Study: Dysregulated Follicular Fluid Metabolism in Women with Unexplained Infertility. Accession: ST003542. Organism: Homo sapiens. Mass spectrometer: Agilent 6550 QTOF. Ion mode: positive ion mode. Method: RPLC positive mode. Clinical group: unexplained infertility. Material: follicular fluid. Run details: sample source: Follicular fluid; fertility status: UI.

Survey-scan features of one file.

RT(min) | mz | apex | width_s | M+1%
17.90 | 265.059 | 4.0e2 | 23 | -
17.92 | 218.021 | 5.4e2 | 53 | -
17.92 | 101.059 | 3.4e2 | 13 | -
17.92 | 265.251 | 3.4e2 | 10 | -
17.96 | 172.017 | 7.6e2 | 110 | -
17.96 | 217.012 | 6.0e2 | 50 | -
17.96 | 120.083 | 5.9e2 | 17 | -
17.96 | 144.996 | 5.7e2 | 16 | -
17.96 | 144.064 | 4.8e2 | 19 | -
17.96 | 157.077 | 4.2e2 | 10 | -
17.96 | 137.132 | 3.9e2 | 20 | -
17.96 | 171.057 | 3.9e2 | 8 | -
17.98 | 252.107 | 6.0e2 | 56 | -
17.98 | 151.051 | 5.7e2 | 15 | -
17.98 | 189.065 | 4.3e2 | 11 | -
17.98 | 210.077 | 4.2e2 | 16 | -
17.98 | 203.000 | 3.8e2 | 35 | -
17.98 | 187.059 | 3.7e2 | 13 | -
18.01 | 164.920 | 9.5e2 | 45 | -
18.01 | 123.043 | 6.1e2 | 28 | -
18.01 | 112.969 | 5.5e2 | 15 | -
18.01 | 163.073 | 4.7e2 | 6 | -
18.03 | 149.058 | 9.6e2 | 12 | -
18.03 | 145.066 | 6.3e2 | 25 | -
18.03 | 112.977 | 4.4e2 | 10 | -
18.04 | 189.971 | 8.8e2 | 75 | -
18.04 | 100.039 | 6.3e2 | 19 | -
18.04 | 101.079 | 4.7e2 | 13 | -
18.04 | 155.106 | 4.1e2 | 14 | -
18.04 | 326.293 | 3.2e2 | 11 | -
18.04 | 192.015 | 3.0e2 | 11 | -
18.06 | 233.079 | 3.2e2 | 8 | -
18.06 | 263.235 | 2.9e2 | 9 | -
18.08 | 282.080 | 4.4e2 | 15 | -
18.08 | 213.017 | 4.3e2 | 13 | -
18.08 | 168.050 | 4.3e2 | 10 | -
18.09 | 110.070 | 1.3e3 | 39 | -
18.09 | 126.054 | 5.7e2 | 39 | -
18.09 | 134.886 | 4.7e2 | 19 | -
18.09 | 140.034 | 4.4e2 | 15 | -
18.09 | 165.065 | 3.7e2 | 18 | -
18.09 | 268.004 | 3.4e2 | 13 | -
18.11 | 166.049 | 4.8e2 | 18 | -
18.11 | 165.052 | 4.4e2 | 30 | -
18.11 | 205.047 | 4.1e2 | 23 | -
18.11 | 150.055 | 4.0e2 | 11 | -
18.11 | 160.095 | 2.7e2 | 12 | -
18.15 | 407.107 | 4.5e2 | 14 | -
18.15 | 195.088 | 4.5e2 | 14 | -
18.17 | 108.044 | 9.5e2 | 66 | -
18.17 | 115.039 | 3.7e2 | 9 | -
18.19 | 258.926 | 3.9e2 | 21 | -
18.19 | 198.091 | 3.1e2 | 13 | -
18.20 | 192.844 | 4.5e2 | 59 | -
18.20 | 192.929 | 3.8e2 | 10 | -
18.22 | 114.063 | 8.1e2 | 59 | -
18.22 | 120.100 | 3.4e2 | 7 | -
18.24 | 365.103 | 5.2e2 | 45 | -
18.24 | 205.084 | 4.4e2 | 24 | -
18.24 | 134.886 | 4.4e2 | 46 | -
18.24 | 258.043 | 4.3e2 | 20 | -
18.24 | 161.011 | 3.1e2 | 9 | -
18.25 | 240.084 | 4.5e2 | 5 | -
18.25 | 133.971 | 4.0e2 | 23 | -
18.25 | 208.955 | 3.7e2 | 12 | -
18.25 | 191.079 | 3.6e2 | 8 | -
18.25 | 313.271 | 2.8e2 | 13 | -
18.27 | 281.245 | 3.6e2 | 15 | -
18.27 | 255.105 | 3.5e2 | 12 | -
18.27 | 190.847 | 3.3e2 | 12 | -
18.27 | 155.042 | 3.0e2 | 14 | -
18.27 | 190.051 | 2.8e2 | 14 | -
18.29 | 102.947 | 4.2e2 | 8 | -
18.29 | 143.069 | 3.4e2 | 12 | -
18.29 | 169.048 | 3.2e2 | 14 | -
18.29 | 207.137 | 3.0e2 | 8 | -
18.30 | 112.083 | 8.7e2 | 13 | -
18.30 | 161.069 | 4.6e2 | 7 | -
18.30 | 317.242 | 3.0e2 | 13 | -
18.35 | 187.062 | 6.8e2 | 39 | -
18.35 | 156.033 | 4.3e2 | 13 | -
18.35 | 279.157 | 4.3e2 | 13 | -
18.35 | 174.055 | 3.6e2 | 12 | -
18.36 | 237.063 | 5.5e2 | 20 | -
18.36 | 161.038 | 5.0e2 | 19 | -
18.36 | 212.069 | 3.9e2 | 9 | -
18.38 | 146.091 | 4.5e2 | 27 | -
18.38 | 187.004 | 3.9e2 | 20 | -
18.38 | 184.028 | 3.4e2 | 15 | -
18.38 | 136.040 | 3.3e2 | 9 | -
18.38 | 101.059 | 3.0e2 | 11 | -
18.40 | 112.977 | 5.2e2 | 4 | -
18.40 | 129.066 | 3.6e2 | 19 | -
18.40 | 147.947 | 3.6e2 | 7 | -
18.40 | 162.982 | 3.4e2 | 8 | -
18.40 | 151.037 | 3.1e2 | 10 | -
18.40 | 197.068 | 3.0e2 | 8 | -
18.40 | 160.004 | 3.0e2 | 11 | -
18.41 | 120.048 | 7.8e2 | 35 | -
18.41 | 169.989 | 3.4e2 | 15 | -
18.41 | 243.924 | 2.9e2 | 10 | -
18.41 | 201.101 | 2.9e2 | 4 | -
18.43 | 284.293 | 4.8e2 | 31 | -
18.43 | 192.020 | 4.2e2 | 10 | -
18.43 | 663.446 | 2.9e2 | 6 | -
18.45 | 127.122 | 2.9e3 | 13 | 13
18.45 | 117.994 | 6.2e2 | 22 | -
18.45 | 181.084 | 4.9e2 | 12 | -
18.45 | 120.089 | 4.7e2 | 13 | -
18.45 | 179.105 | 2.8e2 | 16 | -
18.46 | 140.034 | 5.6e2 | 17 | -
18.46 | 310.756 | 4.7e2 | 9 | -
18.46 | 177.005 | 2.5e2 | 9 | -
18.48 | 137.038 | 5.4e2 | 8 | -
18.48 | 103.054 | 3.0e2 | 10 | -
18.50 | 200.092 | 4.5e2 | 35 | -
18.50 | 424.675 | 3.5e2 | 13 | -
18.50 | 191.082 | 3.4e2 | 12 | -
18.54 | 128.067 | 6.3e2 | 12 | -
18.54 | 229.084 | 6.3e2 | 120 | -
18.54 | 282.080 | 5.6e2 | 44 | -
18.54 | 112.999 | 4.3e2 | 9 | -
18.54 | 118.064 | 3.7e2 | 7 | -
18.56 | 171.060 | 5.1e2 | 36 | -
18.56 | 190.847 | 4.7e2 | 41 | -
18.56 | 238.057 | 4.4e2 | 17 | -
18.56 | 310.074 | 4.4e2 | 23 | -
18.56 | 102.054 | 3.8e2 | 51 | -
18.56 | 136.994 | 3.2e2 | 12 | -
18.57 | 161.069 | 5.8e2 | 9 | -
18.57 | 155.069 | 5.0e2 | 20 | -
18.57 | 107.544 | 4.8e2 | 39 | -
18.57 | 155.042 | 4.2e2 | 13 | -
18.57 | 132.901 | 4.0e2 | 25 | -
18.57 | 300.914 | 3.3e2 | 28 | -
18.57 | 125.041 | 2.7e2 | 9 | -
18.59 | 192.929 | 4.4e2 | 17 | -
18.59 | 165.052 | 4.3e2 | 24 | -
18.61 | 114.065 | 5.2e2 | 9 | -
18.61 | 316.968 | 4.5e2 | 21 | -
18.61 | 419.312 | 4.2e2 | 26 | -
18.62 | 149.069 | 8.9e2 | 34 | -
18.62 | 126.055 | 5.1e2 | 38 | -
18.64 | 274.981 | 4.1e2 | 11 | -
18.64 | 141.090 | 3.7e2 | 35 | -
18.66 | 125.069 | 8.0e2 | 74 | -
18.66 | 145.066 | 5.8e2 | 17 | -
18.66 | 205.049 | 3.0e2 | 14 | -
18.67 | 125.023 | 7.6e2 | 10 | -
18.67 | 112.969 | 5.0e2 | 29 | -
18.67 | 146.069 | 4.3e2 | 13 | -
18.67 | 112.977 | 3.5e2 | 20 | -
18.67 | 360.702 | 2.8e2 | 8 | -
18.69 | 127.556 | 7.3e2 | 85 | -
18.69 | 143.106 | 3.1e2 | 11 | -
18.73 | 146.062 | 7.5e2 | 65 | -
18.73 | 165.064 | 4.2e2 | 10 | -
18.73 | 302.827 | 3.1e2 | 8 | -
18.75 | 108.067 | 1.5e3 | 14 | -
18.75 | 127.037 | 1.4e3 | 16 | -
18.75 | 123.116 | 4.4e2 | 46 | -
18.75 | 191.080 | 4.2e2 | 11 | -
18.75 | 243.923 | 4.0e2 | 16 | -
18.75 | 201.100 | 3.8e2 | 12 | -
18.75 | 202.999 | 3.1e2 | 15 | -
18.76 | 176.036 | 9.9e2 | 135 | -
18.76 | 284.293 | 4.5e2 | 30 | -
18.76 | 207.079 | 4.2e2 | 14 | -
18.76 | 326.293 | 4.0e2 | 13 | -
18.76 | 155.106 | 3.8e2 | 21 | -
18.78 | 116.107 | 3.2e2 | 7 | -
18.78 | 223.091 | 2.8e2 | 6 | -
18.80 | 120.053 | 6.0e2 | 21 | -
18.80 | 145.038 | 5.4e2 | 31 | -
18.80 | 238.058 | 4.4e2 | 27 | -
18.81 | 198.093 | 3.9e2 | 14 | -
18.81 | 139.987 | 3.8e2 | 8 | -
18.81 | 213.016 | 3.6e2 | 16 | -
18.81 | 279.157 | 3.4e2 | 5 | -
18.81 | 297.240 | 3.0e2 | 8 | -
18.81 | 205.084 | 2.7e2 | 8 | -
18.83 | 129.100 | 4.4e2 | 9 | -
18.83 | 240.083 | 4.0e2 | 29 | -
18.85 | 181.083 | 6.2e2 | 9 | -
18.85 | 184.027 | 4.4e2 | 56 | -
18.85 | 151.038 | 4.2e2 | 9 | -
18.85 | 424.676 | 3.0e2 | 11 | -
18.86 | 109.065 | 8.0e2 | 10 | -
18.86 | 137.132 | 5.2e2 | 55 | -
18.86 | 182.065 | 4.3e2 | 25 | -
18.86 | 364.721 | 4.2e2 | 17 | -
18.86 | 182.015 | 3.9e2 | 7 | -
18.86 | 426.673 | 3.0e2 | 12 | -
18.88 | 376.257 | 4.2e2 | 21 | -
18.88 | 150.059 | 3.5e2 | 10 | -
18.88 | 129.068 | 3.3e2 | 19 | -
18.92 | 120.088 | 7.6e2 | 40 | -
18.92 | 200.001 | 6.5e2 | 68 | -
18.92 | 153.057 | 6.0e2 | 21 | -
18.92 | 255.047 | 5.0e2 | 22 | -
